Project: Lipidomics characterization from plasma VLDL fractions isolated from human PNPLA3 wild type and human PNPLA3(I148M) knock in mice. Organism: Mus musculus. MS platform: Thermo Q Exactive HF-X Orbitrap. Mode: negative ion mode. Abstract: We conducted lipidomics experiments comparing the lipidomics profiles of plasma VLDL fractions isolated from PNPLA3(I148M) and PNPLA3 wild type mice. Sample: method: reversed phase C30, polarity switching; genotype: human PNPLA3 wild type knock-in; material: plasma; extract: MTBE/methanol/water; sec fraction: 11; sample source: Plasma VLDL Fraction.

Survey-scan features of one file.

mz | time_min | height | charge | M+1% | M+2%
356.9012 | 13.15 | 1.1e6 | - | - | -
560.8766 | 13.15 | 8.4e5 | - | - | -
358.8994 | 13.15 | 5.7e5 | - | - | -
312.9111 | 13.15 | 5.0e5 | - | - | -
562.8748 | 13.15 | 4.4e5 | - | - | -
350.8678 | 13.15 | 3.3e5 | - | - | -
622.8618 | 13.15 | 2.7e5 | - | - | -
314.9092 | 13.15 | 2.4e5 | - | - | -
299.9191 | 13.15 | 2.3e5 | - | - | -
303.9142 | 13.15 | 2.3e5 | - | - | -
796.6001 | 13.16 | 1.5e6 | - | - | -
371.1190 | 13.16 | 4.5e5 | - | - | -
468.9421 | 13.16 | 2.5e5 | - | - | -
584.9067 | 13.16 | 2.4e5 | - | - | -
506.8970 | 13.16 | 2.3e5 | - | - | -
329.1083 | 13.18 | 2.0e6 | 1 | 10 | -
426.9682 | 13.18 | 7.7e5 | 1 | 12 | -
516.9190 | 13.18 | 3.0e5 | - | - | -
502.9033 | 13.18 | 3.0e5 | - | - | -
230.9863 | 13.18 | 2.9e5 | - | - | -
518.9160 | 13.18 | 2.8e5 | - | - | -
572.8880 | 13.18 | 2.8e5 | - | - | -
343.1240 | 13.18 | 2.3e5 | - | - | -
280.9830 | 13.19 | 4.8e5 | - | - | -
933.5818 | 13.19 | 2.7e5 | 1 | 63 | -
383.0802 | 13.25 | 4.4e5 | - | - | -
248.9041 | 13.30 | 7.6e5 | - | - | -
249.0496 | 13.39 | 5.1e5 | - | - | -
709.5535 | 13.46 | 1.8e6 | 1 | 44 | 11
248.8971 | 13.48 | 5.2e5 | - | - | -
212.9106 | 13.50 | 5.9e5 | - | - | -
249.0416 | 13.50 | 5.3e5 | - | - | -
346.8722 | 13.57 | 2.9e6 | - | - | -
348.8699 | 13.57 | 2.3e6 | - | - | -
356.9011 | 13.57 | 1.1e6 | - | - | -
560.8763 | 13.57 | 6.1e5 | - | - | -
350.8676 | 13.57 | 4.6e5 | - | - | -
312.9111 | 13.57 | 4.1e5 | - | - | -
358.8994 | 13.57 | 4.1e5 | - | - | -
562.8745 | 13.57 | 2.7e5 | - | - | -
249.0019 | 13.59 | 2.9e5 | - | - | -
248.9494 | 13.62 | 2.5e5 | - | - | -
249.0486 | 13.70 | 7.7e5 | - | - | -
249.0450 | 13.74 | 8.3e5 | - | - | -
248.9058 | 13.74 | 4.6e5 | - | - | -
346.8722 | 13.79 | 2.4e6 | - | - | -
348.8699 | 13.79 | 1.7e6 | 1 | 4 | 20
560.8762 | 13.79 | 5.5e5 | - | - | -
562.8745 | 13.79 | 3.0e5 | - | - | -
248.8972 | 13.86 | 6.2e5 | - | - | -
663.5695 | 13.87 | 3.1e5 | - | - | -
248.9449 | 13.89 | 2.8e5 | - | - | -
248.9495 | 13.89 | 2.3e5 | - | - | -
249.0453 | 13.92 | 8.3e5 | - | - | -
248.9050 | 13.92 | 5.0e5 | - | - | -
249.0063 | 13.92 | 2.9e5 | - | - | -
249.0420 | 13.96 | 5.0e5 | - | - | -
560.8763 | 14.08 | 3.6e5 | - | - | -
804.5782 | 14.10 | 4.4e5 | 1 | 53 | 18
248.9404 | 14.10 | 3.0e5 | - | - | -
296.9820 | 14.13 | 2.7e5 | - | - | -
249.0490 | 14.23 | 6.7e5 | - | - | -
248.9447 | 14.29 | 2.7e5 | - | - | -
248.8975 | 14.32 | 6.3e5 | - | - | -
854.5935 | 14.34 | 4.8e5 | 1 | 51 | 19
248.9494 | 14.34 | 2.3e5 | - | - | -
1017.8396 | 14.42 | 2.7e5 | 1 | 62 | 61
1027.8684 | 14.44 | 2.6e6 | 1 | 72 | 28
248.9640 | 14.45 | 1.3e6 | - | - | -
248.9010 | 14.45 | 8.4e5 | - | - | -
1095.8553 | 14.45 | 4.2e5 | 1 | 70 | 35
212.9107 | 14.47 | 3.0e5 | - | - | -
346.8723 | 14.50 | 1.8e6 | - | - | -
348.8700 | 14.50 | 1.3e6 | - | - | -
249.0420 | 14.50 | 5.3e5 | - | - | -
560.8762 | 14.50 | 3.1e5 | - | - | -
1007.8994 | 14.50 | 3.0e5 | 1 | 77 | 27
830.5940 | 14.56 | 5.2e5 | 1 | 48 | 19
249.0457 | 14.69 | 8.4e5 | - | - | -
248.9052 | 14.69 | 5.0e5 | - | - | -
248.9494 | 14.76 | 2.7e5 | - | - | -
248.9449 | 14.79 | 2.8e5 | - | - | -
348.8700 | 14.81 | 1.4e6 | - | - | -
560.8762 | 14.81 | 4.5e5 | - | - | -
350.8677 | 14.81 | 2.5e5 | - | - | -
249.0484 | 14.86 | 7.7e5 | - | - | -
248.8971 | 14.97 | 5.7e5 | - | - | -
346.8722 | 14.98 | 1.5e6 | - | - | -
348.8700 | 14.98 | 1.1e6 | - | - | -
358.8994 | 14.98 | 2.5e5 | - | - | -
248.9494 | 14.98 | 2.4e5 | - | - | -
249.0453 | 15.00 | 8.3e5 | - | - | -
248.9449 | 15.12 | 2.7e5 | - | - | -
248.9038 | 15.19 | 7.7e5 | - | - | -
312.9112 | 15.32 | 2.3e5 | - | - | -
248.9049 | 15.37 | 5.4e5 | - | - | -
348.8700 | 15.38 | 1.2e6 | - | - | -
500.7852 | 15.38 | 4.5e5 | - | - | -
560.8767 | 15.38 | 3.8e5 | - | - | -
511.7926 | 15.38 | 2.6e5 | - | - | -
352.8543 | 15.38 | 2.4e5 | - | - | -
350.8677 | 15.38 | 2.3e5 | - | - | -
248.9452 | 15.41 | 2.7e5 | - | - | -
346.8723 | 15.43 | 1.5e6 | - | - | -
248.8999 | 15.52 | 7.8e5 | - | - | -
249.0449 | 15.57 | 8.7e5 | - | - | -
248.9052 | 15.62 | 5.2e5 | - | - | -
249.0062 | 15.63 | 2.8e5 | - | - | -
248.8976 | 15.66 | 5.6e5 | - | - | -
378.9188 | 15.87 | 2.3e5 | - | - | -
249.0415 | 15.93 | 4.5e5 | - | - | -
212.9108 | 16.07 | 3.2e5 | - | - | -
248.8980 | 16.13 | 6.7e5 | - | - | -
249.0458 | 16.16 | 8.8e5 | - | - | -
249.0493 | 16.18 | 7.1e5 | - | - | -
248.9049 | 16.18 | 6.7e5 | - | - | -
248.9450 | 16.23 | 3.1e5 | - | - | -
248.9406 | 16.28 | 3.3e5 | - | - | -
249.0420 | 16.50 | 6.3e5 | - | - | -
242.9437 | 16.50 | 5.6e5 | - | - | -
346.8723 | 16.60 | 2.2e6 | - | - | -
348.8699 | 16.60 | 1.5e6 | 1 | 4 | 15
356.9012 | 16.60 | 5.7e5 | - | - | -
560.8764 | 16.60 | 4.8e5 | - | - | -
500.7852 | 16.60 | 4.6e5 | - | - | -
498.7850 | 16.60 | 3.7e5 | - | - | -
352.8544 | 16.60 | 3.4e5 | - | - | -
358.8993 | 16.60 | 3.2e5 | - | - | -
257.9396 | 16.60 | 3.1e5 | - | - | -
511.7930 | 16.60 | 2.8e5 | - | - | -
299.9192 | 16.60 | 2.2e5 | - | - | -
248.9494 | 16.63 | 2.8e5 | - | - | -
212.9106 | 16.73 | 6.0e5 | - | - | -
310.9312 | 16.81 | 2.7e5 | - | - | -
348.8698 | 16.85 | 5.6e5 | 1 | 12 | 20
249.0061 | 16.85 | 2.8e5 | - | - | -
346.8722 | 16.87 | 7.1e5 | - | - | -
248.8976 | 16.95 | 6.4e5 | - | - | -
249.0020 | 16.95 | 3.2e5 | - | - | -
713.6221 | 17.07 | 6.3e5 | 1 | 55 | 23
781.6096 | 17.07 | 3.6e5 | 1 | 44 | -
249.0061 | 17.07 | 2.9e5 | - | - | -
248.9048 | 17.19 | 5.9e5 | - | - | -
249.0419 | 17.22 | 5.2e5 | - | - | -
249.0490 | 17.38 | 6.6e5 | - | - | -
248.9616 | 17.42 | 3.3e6 | - | - | -
346.8724 | 17.53 | 1.0e6 | - | - | -
348.8702 | 17.53 | 7.2e5 | - | - | -
356.9015 | 17.53 | 3.1e5 | - | - | -
346.8722 | 17.70 | 8.9e5 | - | - | -
248.8977 | 17.70 | 6.5e5 | - | - | -
348.8699 | 17.70 | 6.4e5 | - | - | -
356.9013 | 17.70 | 2.5e5 | - | - | -
481.4635 | 17.72 | 2.3e5 | - | - | -
467.4477 | 17.78 | 2.2e5 | - | - | -
249.0492 | 17.80 | 6.3e5 | - | - | -
248.9586 | 17.82 | 7.5e5 | - | - | -
248.9014 | 17.88 | 7.9e5 | - | - | -
249.0061 | 17.89 | 3.0e5 | - | - | -
1011.8731 | 17.91 | 5.1e5 | 1 | 59 | 27
249.0417 | 17.91 | 5.0e5 | - | - | -
346.8723 | 17.94 | 9.7e5 | - | - | -
348.8700 | 17.94 | 7.3e5 | - | - | -
356.9014 | 17.94 | 3.3e5 | - | - | -
248.9042 | 17.99 | 6.4e5 | - | - | -
346.8722 | 17.99 | 6.0e5 | - | - | -
248.9615 | 18.01 | 3.3e6 | - | - | -
346.8723 | 18.08 | 7.5e5 | - | - | -
348.8698 | 18.08 | 4.8e5 | - | - | -
356.9012 | 18.08 | 2.5e5 | - | - | -
248.9616 | 18.11 | 3.5e6 | - | - | -
346.8722 | 18.21 | 7.3e5 | - | - | -
348.8700 | 18.21 | 4.1e5 | - | - | -
248.8977 | 18.23 | 6.1e5 | - | - | -
248.9615 | 18.29 | 3.2e6 | - | - | -
249.0451 | 18.35 | 7.5e5 | - | - | -
248.9046 | 18.36 | 6.3e5 | - | - | -
346.8722 | 18.38 | 8.1e5 | - | - | -
348.8699 | 18.38 | 4.8e5 | - | - | -
1011.8733 | 18.45 | 8.6e5 | 1 | 63 | 23
248.9616 | 18.48 | 3.7e6 | - | - | -
248.9010 | 18.52 | 8.5e5 | - | - | -
346.8722 | 18.52 | 5.8e5 | - | - | -
249.0019 | 18.57 | 3.0e5 | - | - | -
249.0423 | 18.58 | 6.9e5 | - | - | -
248.9616 | 18.63 | 3.5e6 | - | - | -
346.8723 | 18.67 | 5.9e5 | - | - | -
348.8697 | 18.67 | 4.2e5 | - | - | -
248.9404 | 18.75 | 2.9e5 | - | - | -
248.9045 | 18.76 | 6.1e5 | - | - | -
226.9657 | 18.88 | 2.8e5 | - | - | -
509.4944 | 18.91 | 2.4e5 | - | - | -
248.8971 | 18.92 | 5.3e5 | - | - | -
248.9407 | 19.21 | 2.9e5 | - | - | -
212.9106 | 19.23 | 3.1e5 | - | - | -
249.0492 | 19.26 | 6.1e5 | - | - | -
248.8975 | 19.35 | 5.8e5 | - | - | -
249.0459 | 19.36 | 7.8e5 | - | - | -
346.8724 | 19.36 | 4.5e5 | - | - | -
348.8699 | 19.36 | 3.6e5 | - | - | -
248.9047 | 19.38 | 5.5e5 | - | - | -
249.0422 | 19.46 | 6.2e5 | - | - | -
346.8722 | 19.52 | 4.1e5 | - | - | -
348.8699 | 19.52 | 2.9e5 | - | - | -
248.9047 | 19.54 | 5.6e5 | - | - | -
249.0061 | 19.77 | 2.9e5 | - | - | -
248.9448 | 19.79 | 2.5e5 | - | - | -
230.0473 | 19.81 | 6.2e5 | - | - | -
248.8973 | 19.84 | 4.9e5 | - | - | -
523.5101 | 19.84 | 2.3e5 | - | - | -
248.8998 | 19.93 | 7.9e5 | - | - | -
249.0507 | 19.93 | 3.0e5 | - | - | -
249.0423 | 19.96 | 5.3e5 | - | - | -
249.0463 | 20.02 | 7.7e5 | - | - | -
249.0428 | 20.11 | 6.2e5 | - | - | -
249.0028 | 20.17 | 2.7e5 | - | - | -
248.9408 | 20.24 | 2.5e5 | - | - | -
248.9495 | 20.27 | 2.3e5 | - | - | -
249.0420 | 20.30 | 6.3e5 | - | - | -
348.8699 | 20.30 | 2.6e5 | - | - | -
346.8725 | 20.31 | 2.2e5 | - | - | -
249.0424 | 20.38 | 6.1e5 | - | - | -
249.0017 | 20.44 | 2.4e5 | - | - | -
249.0454 | 20.53 | 8.5e5 | - | - | -
248.9450 | 20.54 | 2.6e5 | - | - | -
346.8725 | 20.62 | 2.8e5 | - | - | -
249.0020 | 20.65 | 2.7e5 | - | - | -
248.8968 | 20.69 | 4.6e5 | - | - | -
248.9050 | 20.70 | 5.4e5 | - | - | -
248.9016 | 20.83 | 8.5e5 | - | - | -
249.0072 | 20.85 | 2.5e5 | - | - | -
565.5573 | 20.85 | 2.4e5 | - | - | -
249.0480 | 21.01 | 7.8e5 | - | - | -
248.9971 | 21.01 | 2.8e5 | - | - | -
248.9403 | 21.13 | 3.0e5 | - | - | -
248.9494 | 21.13 | 2.3e5 | - | - | -
249.0431 | 21.17 | 8.5e5 | - | - | -
248.9450 | 21.17 | 2.7e5 | - | - | -
554.8740 | 21.17 | 2.2e5 | - | - | -
690.9558 | 21.17 | 2.2e5 | - | - | -
538.8612 | 21.19 | 2.7e5 | - | - | -
770.9620 | 21.20 | 2.8e5 | - | - | -
688.9586 | 21.22 | 3.3e5 | - | - | -
518.9161 | 21.22 | 3.1e5 | - | - | -
253.1449 | 21.22 | 2.9e5 | - | - | -
520.9110 | 21.23 | 2.1e6 | 1 | 11 | 5
249.9638 | 21.23 | 9.5e5 | 1 | 21 | -
248.9044 | 21.23 | 6.8e5 | - | - | -
293.1763 | 21.23 | 5.9e5 | - | - | -
331.9731 | 21.23 | 3.1e5 | - | - | -
552.8772 | 21.23 | 2.8e5 | - | - | -
280.9399 | 21.24 | 2.4e6 | - | - | -
504.9005 | 21.24 | 3.3e5 | - | - | -
353.9550 | 21.24 | 2.2e5 | - | - | -
249.0457 | 21.26 | 9.1e5 | - | - | -
248.8969 | 21.27 | 6.5e5 | - | - | -
249.0021 | 21.33 | 3.1e5 | - | - | -
248.9020 | 21.38 | 7.8e5 | - | - | -
344.9795 | 21.38 | 7.1e5 | - | - | -
249.0409 | 21.38 | 3.7e5 | - | - | -
248.9447 | 21.45 | 2.5e5 | - | - | -
249.0448 | 21.46 | 8.3e5 | - | - | -
249.0498 | 21.55 | 4.8e5 | - | - | -
249.0059 | 21.55 | 3.3e5 | - | - | -
248.9045 | 21.67 | 5.8e5 | - | - | -
294.9823 | 21.67 | 3.0e5 | - | - | -
248.9031 | 21.78 | 7.8e5 | - | - | -
346.8721 | 21.79 | 2.3e5 | - | - | -
248.9406 | 21.82 | 3.1e5 | - | - | -
249.0072 | 21.88 | 2.7e5 | - | - | -
249.0476 | 21.96 | 8.3e5 | - | - | -
248.9422 | 21.96 | 3.1e5 | - | - | -
249.0018 | 21.96 | 2.9e5 | - | - | -
248.9449 | 22.05 | 2.9e5 | - | - | -
249.0062 | 22.07 | 3.3e5 | - | - | -
248.9972 | 22.07 | 2.7e5 | - | - | -
557.8343 | 22.15 | 2.3e5 | - | - | -
249.0443 | 22.18 | 8.7e5 | - | - | -
248.9402 | 22.22 | 3.4e5 | - | - | -
249.0024 | 22.22 | 3.2e5 | - | - | -
248.8997 | 22.24 | 9.3e5 | - | - | -
226.9785 | 22.24 | 8.7e5 | - | - | -
249.0497 | 22.24 | 5.8e5 | - | - | -
249.0055 | 22.33 | 3.0e5 | - | - | -
248.9454 | 22.34 | 2.4e5 | - | - | -
813.5992 | 22.36 | 3.2e5 | - | - | -
209.1544 | 22.36 | 2.4e5 | - | - | -
248.9494 | 22.45 | 3.1e5 | - | - | -
426.9683 | 22.46 | 4.3e6 | - | - | -
248.9044 | 22.46 | 7.7e5 | - | - | -
695.6563 | 22.46 | 4.9e5 | - | - | -
668.6277 | 22.46 | 3.1e5 | - | - | -
249.0058 | 22.46 | 2.9e5 | - | - | -
249.0457 | 22.48 | 8.5e5 | - | - | -
248.9852 | 22.49 | 1.3e6 | - | - | -
543.0275 | 22.49 | 2.9e5 | - | - | -
667.6247 | 22.52 | 5.1e5 | - | - | -
427.9717 | 22.54 | 4.1e5 | - | - | -
506.8972 | 22.55 | 2.4e5 | - | - | -
516.9190 | 22.58 | 2.7e5 | - | - | -
797.6041 | 22.58 | 2.5e5 | - | - | -
639.5933 | 22.61 | 5.8e5 | - | - | -
249.0020 | 22.61 | 3.3e5 | - | - | -
696.6586 | 22.63 | 2.7e5 | 1 | 44 | -
280.9399 | 22.71 | 2.1e6 | - | - | -
649.6517 | 22.71 | 2.8e5 | - | - | -
635.6361 | 22.71 | 2.3e5 | - | - | -
745.6120 | 22.73 | 2.4e6 | 1 | 53 | 16
725.6431 | 22.73 | 5.6e5 | 1 | 53 | -
267.0681 | 22.73 | 4.9e5 | - | - | -
481.4634 | 22.73 | 4.1e5 | 1 | 37 | -
701.5851 | 22.73 | 3.1e5 | 1 | 65 | -
523.5101 | 22.73 | 2.9e5 | 1 | 37 | -
663.6676 | 22.73 | 2.9e5 | - | - | -
537.5263 | 22.73 | 2.6e5 | 1 | 34 | -
679.6623 | 22.73 | 2.5e5 | 1 | 36 | -
242.1764 | 22.73 | 2.3e5 | - | - | -
357.1034 | 22.74 | 2.7e7 | 1 | 11 | 2
248.9621 | 22.74 | 2.3e7 | 1 | 6 | 1
315.0927 | 22.74 | 6.1e6 | 1 | 9 | 4
243.1101 | 22.74 | 4.1e6 | 1 | 11 | -
384.9358 | 22.74 | 3.1e6 | 1 | 8 | -
286.0660 | 22.74 | 2.9e6 | 1 | 8 | -
343.0875 | 22.74 | 1.9e6 | 1 | 10 | -
316.9482 | 22.74 | 1.9e6 | - | - | -
229.0942 | 22.74 | 1.9e6 | 1 | 9 | -
729.6170 | 22.74 | 1.8e6 | 1 | 58 | 13
383.0801 | 22.74 | 1.3e6 | 1 | 10 | -
275.1001 | 22.74 | 1.1e6 | 1 | 12 | -
371.1190 | 22.74 | 7.3e5 | 1 | 14 | -
263.9853 | 22.74 | 7.2e5 | - | - | -
331.9730 | 22.74 | 5.7e5 | - | - | -
330.1122 | 22.74 | 5.2e5 | 1 | 22 | -
306.9194 | 22.74 | 5.0e5 | - | - | -
372.1138 | 22.74 | 4.2e5 | - | - | -
353.9548 | 22.74 | 4.2e5 | - | - | -
272.0506 | 22.74 | 3.3e5 | - | - | -
238.9317 | 22.74 | 3.2e5 | - | - | -
369.1031 | 22.74 | 3.2e5 | - | - | -
1027.8672 | 22.74 | 3.0e5 | 1 | 99 | -
287.0988 | 22.74 | 3.0e5 | - | - | -
397.3691 | 22.74 | 2.7e5 | - | - | -
237.0759 | 22.74 | 2.7e5 | - | - | -
355.0875 | 22.74 | 2.5e5 | - | - | -
264.9344 | 22.74 | 2.5e5 | - | - | -
378.9189 | 22.74 | 2.5e5 | - | - | -
399.9603 | 22.74 | 2.4e5 | - | - | -
651.6307 | 22.74 | 2.3e5 | 1 | 59 | -
567.5366 | 22.74 | 2.2e5 | - | - | -
279.0868 | 22.76 | 2.8e6 | 1 | 10 | 35
312.0430 | 22.76 | 2.2e6 | 1 | 8 | -
289.1157 | 22.76 | 1.9e6 | 1 | 10 | -
306.1060 | 22.76 | 1.0e6 | - | - | -
452.9235 | 22.76 | 1.0e6 | - | - | -
251.0916 | 22.76 | 5.4e5 | - | - | -
467.4477 | 22.76 | 4.2e5 | 2 | 61 | -
439.4162 | 22.76 | 3.6e5 | - | - | -
299.0978 | 22.76 | 3.6e5 | - | - | -
557.8337 | 22.76 | 3.5e5 | - | - | -
509.4943 | 22.76 | 3.3e5 | 1 | 45 | -
244.0555 | 22.76 | 3.3e5 | - | - | -
588.8987 | 22.76 | 3.1e5 | - | - | -
442.8946 | 22.76 | 2.8e5 | - | - | -
551.5417 | 22.76 | 2.6e5 | 1 | 41 | -
565.5575 | 22.76 | 2.4e5 | - | - | -
707.6940 | 22.76 | 2.4e5 | 1 | 58 | -
367.9072 | 22.76 | 2.4e5 | - | - | -
265.0713 | 22.77 | 1.3e6 | - | - | -
247.1052 | 22.77 | 7.9e5 | - | - | -
249.0489 | 22.77 | 7.9e5 | - | - | -
374.9070 | 22.77 | 3.2e5 | - | - | -
425.4007 | 22.77 | 3.1e5 | - | - | -
495.4790 | 22.77 | 3.1e5 | 1 | 46 | -
735.5829 | 22.77 | 3.0e5 | - | - | -
709.6471 | 22.77 | 2.6e5 | 1 | 43 | -
607.6048 | 22.77 | 2.4e5 | 1 | 45 | -
428.1015 | 22.77 | 2.2e5 | - | - | -
453.4320 | 22.79 | 4.2e5 | - | - | -
772.9585 | 22.80 | 2.2e5 | - | - | -
248.9050 | 22.89 | 4.9e5 | - | - | -
751.7181 | 22.89 | 3.0e5 | - | - | -
248.9449 | 22.89 | 2.8e5 | - | - | -
248.9407 | 22.95 | 3.1e5 | - | - | -
249.0504 | 23.02 | 3.8e5 | - | - | -
249.0435 | 23.05 | 8.5e5 | - | - | -
612.5646 | 23.05 | 3.9e5 | - | - | -
249.0019 | 23.05 | 2.7e5 | - | - | -
248.9052 | 23.10 | 5.8e5 | - | - | -
248.9494 | 23.10 | 3.1e5 | - | - | -
248.8977 | 23.14 | 7.5e5 | - | - | -
428.9638 | 23.14 | 2.5e5 | - | - | -
426.9683 | 23.16 | 4.2e6 | - | - | -
248.9449 | 23.22 | 2.5e5 | - | - | -
779.7495 | 23.26 | 2.3e5 | - | - | -
541.4834 | 23.27 | 3.3e5 | - | - | -
248.9045 | 23.32 | 5.9e5 | - | - | -
513.4518 | 23.33 | 3.5e5 | - | - | -
249.0022 | 23.38 | 2.9e5 | - | - | -
249.0427 | 23.42 | 7.0e5 | - | - | -
249.0467 | 23.45 | 8.6e5 | - | - | -
